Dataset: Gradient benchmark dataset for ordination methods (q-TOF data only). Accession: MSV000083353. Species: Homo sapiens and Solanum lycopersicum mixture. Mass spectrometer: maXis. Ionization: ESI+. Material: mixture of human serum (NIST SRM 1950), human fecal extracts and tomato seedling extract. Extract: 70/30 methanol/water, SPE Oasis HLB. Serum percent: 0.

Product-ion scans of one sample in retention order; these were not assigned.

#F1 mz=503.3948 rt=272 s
m/z|INTENSITY
107.0884|18.9
135.0838|24.9
175.1525|22.2
201.1629|34.0
203.1800|31.7
213.1676|20.9
440.2869|22.3
485.3678|36.4
501.3039|29.7
501.3601|100.0

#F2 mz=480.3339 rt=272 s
m/z|INTENSITY
104.1054|14.3
135.1143|13.4
149.0966|60.9
150.0979|15.6
165.0931|15.5
175.1151|12.8
184.0743|48.8
189.1271|48.2
285.2434|13.1
322.2747|100.0

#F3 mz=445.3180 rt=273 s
m/z|INTENSITY
173.0986|24.7
181.1224|23.9
227.1430|23.6
265.1615|25.7
283.1694|24.9
301.1799|21.9
331.2275|20.6
409.2758|60.2
427.2845|100.0
428.2872|33.4

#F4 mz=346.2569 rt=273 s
m/z|INTENSITY
105.0716|6.7
123.0437|100.0
124.0452|8.1
133.0652|5.5
145.0646|7.7
149.0595|14.4
161.0611|7.7
163.0745|20.6
177.0929|5.9
191.1048|5.4

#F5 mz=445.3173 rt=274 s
m/z|INTENSITY
165.1276|26.2
173.0972|30.2
181.1222|24.4
227.1445|31.4
265.1609|23.9
301.1808|28.5
331.2286|29.1
409.2755|59.0
427.2855|100.0
428.2888|32.8

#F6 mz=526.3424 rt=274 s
m/z|INTENSITY
145.1010|25.6
149.1315|11.8
199.1488|10.6
201.1653|8.4
215.1794|11.3
309.2580|100.0
310.2622|21.2
319.2437|8.3
337.2528|20.0
355.2628|35.5

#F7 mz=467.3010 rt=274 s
m/z|INTENSITY
93.0677|4.5
104.1052|13.2
107.0863|7.3
124.9991|9.3
151.0773|10.3
184.0738|100.0
185.0798|10.5
258.1093|5.6
350.3058|5.4
450.3056|6.2

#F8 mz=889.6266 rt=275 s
m/z|INTENSITY
295.2068|5.6
313.2161|4.7
331.2276|26.5
332.2293|4.6
409.2735|5.1
427.2835|19.9
428.2889|6.6
445.2950|100.0
446.2982|27.4
447.3037|4.4

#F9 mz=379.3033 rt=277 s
m/z|INTENSITY
110.0716|55.0
119.0869|63.6
143.0884|79.1
147.1171|72.2
159.1161|100.0
173.1308|76.8
175.1454|61.9
215.1862|66.2
337.2015|62.9
364.3192|80.4

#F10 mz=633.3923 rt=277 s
m/z|INTENSITY
130.0857|79.6
131.0858|32.8
144.1014|100.0
145.0993|30.5
157.1005|28.8
159.1187|42.1
171.1227|29.5
274.1111|40.6
411.2656|29.5
472.3400|39.4

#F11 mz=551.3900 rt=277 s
m/z|INTENSITY
124.0753|8.1
136.1107|47.3
137.1177|5.4
180.1021|100.0
181.1046|10.2
259.1811|47.7
260.1844|8.8
300.1859|4.9
301.1953|3.4
426.2741|14.0

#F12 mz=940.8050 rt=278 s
m/z|INTENSITY
129.1028|8.5
187.1070|100.0
188.1104|11.0
209.0910|10.8
242.1881|6.0
298.1393|8.3
316.1488|5.9
410.2436|3.4
448.2527|4.5
499.2845|3.4

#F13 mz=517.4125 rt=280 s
m/z|INTENSITY
104.1074|15.9
141.0662|7.3
184.0738|100.0
185.0748|5.8
264.2672|5.1
449.2569|12.7
459.3214|7.0
487.3772|38.8
488.3788|17.5
515.3700|28.8

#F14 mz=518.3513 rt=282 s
m/z|INTENSITY
104.1079|15.7
105.1083|3.1
124.9990|3.9
141.0641|3.7
184.0735|100.0
185.0750|10.0
258.1117|2.2
264.2695|2.4
500.3162|2.8
515.3626|2.6

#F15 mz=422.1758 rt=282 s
m/z|INTENSITY
201.0823|4.4
242.1098|7.3
256.1242|8.1
257.1308|5.3
270.1412|100.0
271.1454|16.2
284.1554|25.6
285.1604|4.6
342.1617|9.2
344.1765|10.2

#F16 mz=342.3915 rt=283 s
m/z|INTENSITY
101.0984|7.5
107.0526|7.8
119.0695|8.9
124.9939|7.5
184.2049|21.3
186.2206|100.0
200.2050|14.4
202.2152|68.5
203.2238|12.9
240.2294|8.6

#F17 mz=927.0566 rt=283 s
m/z|INTENSITY
171.1118|38.8
187.1064|80.1
203.1384|32.3
371.1402|98.2
372.1487|24.7
456.2263|28.0
484.2217|100.0
583.2985|61.9
584.3008|25.1
723.3439|28.9

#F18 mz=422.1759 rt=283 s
m/z|INTENSITY
242.1098|7.7
256.1254|9.1
270.1404|100.0
271.1432|18.4
282.1413|4.4
284.1563|25.9
285.1580|4.9
342.1610|8.7
343.1659|4.2
344.1777|12.0

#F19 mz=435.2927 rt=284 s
m/z|INTENSITY
145.1012|27.1
147.0436|35.1
147.1130|29.0
253.2101|20.9
333.2454|27.1
375.2537|100.0
376.2564|25.7
377.2618|20.1
381.3163|28.7
433.2519|51.0

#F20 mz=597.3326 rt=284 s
m/z|INTENSITY
98.9854|6.2
109.1026|4.5
121.0998|5.9
135.1154|4.9
155.0116|15.8
173.0222|5.5
261.0400|4.8
263.2401|4.6
337.2741|100.0
338.2798|21.8

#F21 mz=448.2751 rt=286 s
m/z|INTENSITY
105.0696|11.3
119.0857|10.2
131.0167|12.1
131.0835|11.6
132.0113|100.0
145.1002|11.9
146.0275|12.4
192.0324|14.6
388.2317|21.6
402.2455|18.8

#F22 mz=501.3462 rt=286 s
m/z|INTENSITY
153.0539|8.5
161.1324|8.3
175.1414|8.7
201.1361|6.3
217.1543|5.7
245.1604|7.0
337.2801|7.0
499.2619|7.9
499.3447|17.5
501.3492|100.0

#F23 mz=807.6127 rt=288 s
m/z|INTENSITY
357.2791|7.1
358.2828|2.3
415.2824|100.0
416.2855|25.8
417.2875|4.0
433.2928|11.6
434.2961|2.8
456.3088|1.1

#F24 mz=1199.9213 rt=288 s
m/z|INTENSITY
415.2822|100.0
416.2858|26.1
417.2896|3.5
433.2935|11.6
434.2964|3.1
807.5726|13.3
808.5766|6.6
809.5826|1.6

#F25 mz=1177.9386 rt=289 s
m/z|INTENSITY
339.2686|5.9
340.2724|1.5
357.2791|100.0
358.2824|25.3
359.2862|2.9
375.2896|15.6
376.2937|3.9
767.5810|2.1
785.5912|9.2
786.5952|4.6

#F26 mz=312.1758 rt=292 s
m/z|INTENSITY
103.0538|6.8
131.0492|13.9
141.0696|95.0
142.0725|11.3
169.0649|100.0
170.0681|13.5
197.0610|33.2
199.0754|25.8
227.0711|36.7
228.0740|6.0

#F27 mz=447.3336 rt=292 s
m/z|INTENSITY
133.1004|22.8
159.1166|26.7
173.1323|32.3
187.1484|42.2
279.2123|24.2
297.2217|47.0
315.2321|100.0
411.2901|71.8
412.2939|20.4
429.3005|68.0

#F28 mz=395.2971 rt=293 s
m/z|INTENSITY
85.0294|100.0
91.0535|50.6
121.1025|58.6
144.1019|56.9
159.1130|70.1
179.0986|51.7
195.1382|89.7
282.1476|62.1
393.2640|73.6
393.3018|51.2

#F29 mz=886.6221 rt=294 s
m/z|INTENSITY
155.0081|4.6
299.2591|100.0
300.2633|24.7
379.2215|10.3
422.2652|21.3
435.2723|10.7
440.2777|41.3
441.2840|7.6
447.3152|11.8
515.3380|4.7

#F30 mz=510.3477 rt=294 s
m/z|INTENSITY
137.1065|100.0
147.1158|21.5
161.1305|22.4
175.1487|22.4
201.1625|33.1
215.1783|37.4
236.0917|53.5
321.2587|33.2
339.2684|38.6
475.3693|34.5

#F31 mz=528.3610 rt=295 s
m/z|INTENSITY
147.1163|51.8
149.1307|45.6
161.1325|47.8
175.1496|65.0
177.1287|64.7
201.1653|65.0
215.1793|60.6
236.0926|100.0
339.2699|88.3
492.3103|97.1

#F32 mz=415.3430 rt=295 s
m/z|INTENSITY
145.1010|29.3
147.1161|19.4
159.1172|20.8
173.1318|22.6
199.1483|22.5
213.1656|28.7
227.1806|20.4
255.2103|25.0
397.3096|100.0
398.3130|27.5

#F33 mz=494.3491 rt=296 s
m/z|INTENSITY
104.1066|12.9
124.9995|10.0
165.0879|8.7
178.0480|4.2
179.0688|5.4
184.0737|100.0
290.2828|7.6
299.2573|5.6
311.2577|3.9
336.2930|9.3

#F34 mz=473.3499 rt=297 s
m/z|INTENSITY
165.0930|20.0
173.1303|22.6
178.0527|33.5
196.0580|81.2
201.1585|17.4
299.2580|100.0
300.2613|36.6
311.2626|18.3
454.2735|30.2
471.3150|31.3

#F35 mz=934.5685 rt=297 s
m/z|INTENSITY
171.1140|16.1
187.1091|100.0
274.0853|27.0
343.1409|25.1
371.1387|71.7
372.1391|19.5
456.2300|20.9
484.2218|77.7
485.2263|22.9
597.3099|43.2

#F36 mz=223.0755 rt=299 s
m/z|INTENSITY
132.9561|17.0
155.9793|16.1
169.0329|28.9
189.0217|15.6
190.9998|68.9
191.9983|16.0
196.9753|29.3
207.0305|61.4
209.0119|100.0
210.0145|21.9

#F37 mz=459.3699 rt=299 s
m/z|INTENSITY
135.1143|17.3
175.1501|23.8
177.1649|59.4
187.1474|22.9
189.1616|24.1
195.0023|17.3
201.1639|21.5
299.2609|60.1
419.2167|100.0
435.1854|22.0

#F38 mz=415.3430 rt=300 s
m/z|INTENSITY
145.1007|28.5
159.1164|20.1
173.1329|18.5
199.1474|22.2
213.1640|28.1
227.1795|20.2
254.2028|20.8
255.2098|17.2
397.3103|100.0
398.3130|17.9

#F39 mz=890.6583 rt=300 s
m/z|INTENSITY
216.0669|4.6
268.2651|5.6
299.2581|100.0
300.2641|15.5
379.2246|12.9
415.3225|3.0
422.2660|20.9
423.2696|8.5
440.2772|64.9
441.2804|15.5

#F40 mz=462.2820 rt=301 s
m/z|INTENSITY
120.9657|16.2
165.0920|26.1
195.0027|38.1
203.1125|13.3
299.2578|75.2
300.2663|15.9
401.2032|16.1
419.2177|100.0
420.2198|29.3
459.3448|11.3

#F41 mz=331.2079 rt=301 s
m/z|INTENSITY
173.0606|22.5
191.1067|28.0
197.0959|24.1
215.1071|100.0
216.1103|16.0
225.1275|30.4
229.1231|16.8
243.1382|24.4
267.1746|34.0
285.1849|47.0

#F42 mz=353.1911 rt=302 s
m/z|INTENSITY
91.0539|13.5
105.0697|22.7
121.1034|19.7
131.0853|15.2
135.1174|15.1
145.1001|17.0
149.1308|14.9
261.2167|22.3
307.1661|100.0
308.1659|17.2

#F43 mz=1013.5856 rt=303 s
m/z|INTENSITY
307.1650|2.9
313.2725|1.1
353.1728|100.0
354.1766|20.6
355.1777|2.5
371.1842|10.5
372.1908|2.4
394.1951|1.9
683.3521|3.3
684.3607|1.8

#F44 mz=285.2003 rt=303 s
m/z|INTENSITY
154.0752|14.2
169.1021|20.3
173.0584|39.7
175.0731|14.4
197.0970|40.1
200.0856|45.6
215.1069|100.0
216.1054|18.6
225.1325|14.5
243.1372|16.1

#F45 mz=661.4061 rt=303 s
m/z|INTENSITY
215.1082|11.7
243.1392|14.9
267.1760|15.3
285.1836|100.0
286.1904|21.0
303.1950|16.0
331.1903|71.8
332.1931|11.2
333.2057|28.9
335.2238|11.5

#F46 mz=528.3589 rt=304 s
m/z|INTENSITY
135.1171|11.4
201.1644|13.6
215.1805|24.6
229.1589|16.4
236.0920|37.8
321.2579|25.0
339.2693|54.0
340.2733|12.9
492.3116|100.0
493.3148|32.6

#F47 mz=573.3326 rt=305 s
m/z|INTENSITY
98.9828|3.0
109.1005|1.9
155.0103|12.6
173.0224|2.9
239.2369|3.8
261.0388|3.9
313.2740|100.0
314.2779|19.8
315.2838|2.2
335.0744|2.2

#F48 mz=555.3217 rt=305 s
m/z|INTENSITY
98.9836|12.2
109.1004|5.3
155.0102|100.0
156.0114|6.4
239.2387|9.6
313.2757|34.0
314.2777|5.4
317.0642|5.4
546.2258|9.1
552.3156|5.5

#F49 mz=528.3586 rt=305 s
m/z|INTENSITY
161.1323|12.7
201.1638|15.0
215.1797|24.2
229.1593|15.1
236.0925|36.5
321.2582|27.0
339.2685|52.1
340.2719|13.6
492.3105|100.0
493.3141|33.6

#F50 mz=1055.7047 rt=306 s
m/z|INTENSITY
321.2577|2.3
339.2689|8.1
340.2699|2.3
492.3105|100.0
493.3142|31.7
494.3178|4.7
510.3206|34.4
511.3239|10.7
528.3315|25.6
529.3347|8.8

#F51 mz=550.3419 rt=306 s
m/z|INTENSITY
236.0938|4.2
492.3085|9.9
493.3218|4.6
504.2781|6.3
514.2878|8.1
522.2900|4.4
532.3037|100.0
533.3052|32.1
534.3126|4.9
548.2766|10.6

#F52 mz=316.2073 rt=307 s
m/z|INTENSITY
112.0746|10.2
135.0437|100.0
136.0474|11.1
168.1356|8.0
187.0780|4.5
189.0891|3.9
194.1523|5.6
201.0891|3.0
213.0950|4.3
231.1027|4.1

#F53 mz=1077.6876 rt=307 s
m/z|INTENSITY
492.3114|3.6
493.3177|3.0
510.3278|1.4
528.3355|1.4
548.2991|11.8
549.3058|6.2
550.3146|100.0
551.2203|1.3
551.3164|35.0
552.3238|7.2

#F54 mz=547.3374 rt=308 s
m/z|INTENSITY
107.0858|13.3
165.0887|12.6
184.0698|20.7
227.0801|12.1
492.3051|46.2
493.3215|15.6
493.9995|12.3
530.2879|21.8
532.3024|100.0
545.3630|21.8

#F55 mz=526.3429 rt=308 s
m/z|INTENSITY
201.1635|30.5
215.1803|38.1
229.1598|30.5
236.0928|60.3
321.2591|37.6
337.2527|59.1
339.2687|77.0
355.2636|29.2
492.3083|100.0
493.3207|36.3

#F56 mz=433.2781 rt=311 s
m/z|INTENSITY
84.0803|19.5
119.0852|22.1
147.1185|14.2
157.0986|14.2
165.0866|19.5
329.2068|28.7
330.2130|17.4
331.2192|36.6
355.2154|21.6
431.2429|100.0

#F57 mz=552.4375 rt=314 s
m/z|INTENSITY
165.0907|71.1
167.0689|32.7
203.1044|10.7
425.3326|11.2
442.3677|32.3
457.3126|19.9
516.3860|100.0
517.3884|44.0
518.3875|14.3
534.3981|32.3

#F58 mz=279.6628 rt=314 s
m/z|INTENSITY
104.1067|32.9
112.9896|19.3
124.9997|38.0
149.0122|19.8
172.9518|25.4
184.0731|100.0
190.9632|56.8
198.9654|26.4
216.9786|86.4
228.9800|21.7

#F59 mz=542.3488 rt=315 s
m/z|INTENSITY
104.1066|32.0
146.9815|22.5
184.0733|3.0
337.2054|3.1
337.2737|16.7
338.2766|4.3
473.1962|2.7
483.2480|100.0
484.2523|27.4
485.2567|3.5

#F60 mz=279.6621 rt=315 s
m/z|INTENSITY
104.1063|43.9
112.9927|12.3
125.0001|21.1
136.9310|17.1
172.9515|14.6
184.0740|100.0
190.9640|41.0
198.9678|19.0
216.9803|52.3
228.9786|16.9
